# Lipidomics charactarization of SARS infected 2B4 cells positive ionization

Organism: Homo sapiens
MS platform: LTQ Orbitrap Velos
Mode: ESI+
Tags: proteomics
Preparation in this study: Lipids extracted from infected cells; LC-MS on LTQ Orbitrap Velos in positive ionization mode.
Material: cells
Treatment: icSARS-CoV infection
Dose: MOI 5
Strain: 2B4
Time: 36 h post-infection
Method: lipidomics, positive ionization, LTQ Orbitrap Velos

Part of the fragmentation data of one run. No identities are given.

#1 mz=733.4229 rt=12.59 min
**++++, 50-100%** 319.1650	183.9975
**+++, 20-50%** 716.4464	221.0733
**++, 5-20%** 249.0824	184.9883	715.2342
**+, 0-5%** 698.3707	703.2204	319.9694

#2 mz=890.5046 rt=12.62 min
**++++, 50-100%** 855.4973
**+++, 20-50%** 801.4520	673.3834	455.2466	473.2488	655.3860
**++, 5-20%** 601.3224	873.4899	401.2038	255.1208	273.1277
**+, 0-5%** 729.4620	819.4328	783.4801	201.0498	527.3915	872.6087	856.3757	727.5192	529.2778	705.6914

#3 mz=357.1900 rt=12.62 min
**++++, 50-100%** 319.2215	221.1492	249.1438
**++, 5-20%** 217.0395	179.0661	291.2270	320.2251	321.2279	287.1174
**+, 0-5%** 222.1529	250.1474	167.0663	267.1542	251.1489	119.0846	223.1575	235.0492	287.0042

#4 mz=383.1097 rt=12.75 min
**++++, 50-100%** 217.0485	297.0046	148.9834
**++, 5-20%** 365.1848	347.1951	119.0560	313.0883
**+, 0-5%** 364.2698	281.0488	327.1230	353.1591	317.1743	233.0951	337.1784	355.1829	215.0960	255.1339	341.1679

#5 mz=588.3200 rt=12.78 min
**++++, 50-100%** 135.0795	136.0828
**+++, 20-50%** 571.2922	286.1498	326.1807	327.1832
**++, 5-20%** 285.1468	287.1523	325.1779	133.0639	137.0853	174.0972	191.1054	173.0948	192.1089	184.0728	134.0678
**+, 0-5%** 421.2265	435.2131	170.0526	276.7838	274.2792	283.2429	480.7279	127.9008

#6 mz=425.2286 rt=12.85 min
**++++, 50-100%** 119.0538
**++, 5-20%** 275.1241	291.1231	215.0467	133.0116	161.0626	408.3273	187.0481	141.0330	233.0746	407.2492	151.0159
**+, 0-5%** 171.0839	91.0622	365.1448	390.2936	383.1711	277.0674	197.0401	249.0541	159.0555	203.0430	157.0423	117.0515	247.0130	231.0241	169.0462	99.0078

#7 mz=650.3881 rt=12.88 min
**++++, 50-100%** 615.3342
**++, 5-20%** 633.4273	270.9825	156.9915
**+, 0-5%** 614.2278	632.3959	616.0223	650.3961	573.3091	385.1869	577.3287	465.4051

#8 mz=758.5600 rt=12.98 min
**++++, 50-100%** 184.0087
**+++, 20-50%** 741.4082
**+, 0-5%** 740.4028	723.4158	604.5486	503.1364	281.0901	496.3469

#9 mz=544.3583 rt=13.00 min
**++++, 50-100%** 526.2960	527.3147	514.3231
**+++, 20-50%** 496.2878
**++, 5-20%** 535.2855	471.3097	403.1986	264.0613	536.0429	509.2685	281.1408	483.3756
**+, 0-5%** 508.3425	184.0024	501.2888	498.3492	513.3210	285.0965	495.2721	321.1954	305.2276	488.2713	528.1273	484.3356	425.2344	130.1348	529.1266	209.1806

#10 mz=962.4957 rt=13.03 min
**++++, 50-100%** 777.4261	493.2331
**+++, 20-50%** 945.5314
**++, 5-20%** 944.6609	209.1268
**+, 0-5%** 927.6060	493.8881	227.2188	385.0736	926.8399	918.5117	916.5966	889.3704	737.4592	609.4358	778.7303	919.9595

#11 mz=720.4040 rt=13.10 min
**++++, 50-100%** 703.4694	184.0112
**+++, 20-50%** 702.5173	607.3434	660.4752
**++, 5-20%** 685.4170	711.3115	631.3015	535.5578	712.1309	579.5666
**+, 0-5%** 676.2141	659.4846	601.3630	185.0098	667.4183	493.3344	647.3982	674.2750	684.3982	600.2462	664.3618	609.4334	690.7442	675.3326	377.3218	630.1697	629.2721

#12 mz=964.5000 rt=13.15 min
**++++, 50-100%** 779.4157	947.5104
**+++, 20-50%** 494.2410	778.3929	495.2143	493.2449
**++, 5-20%** 777.5338	946.5335	929.5942
**+, 0-5%** 209.1689	780.3690	227.1819	495.8279	739.3057	737.7694	934.6609	609.4672	859.7332	637.6297	945.3995	952.6624	948.5748	325.2419	210.1281	902.6594
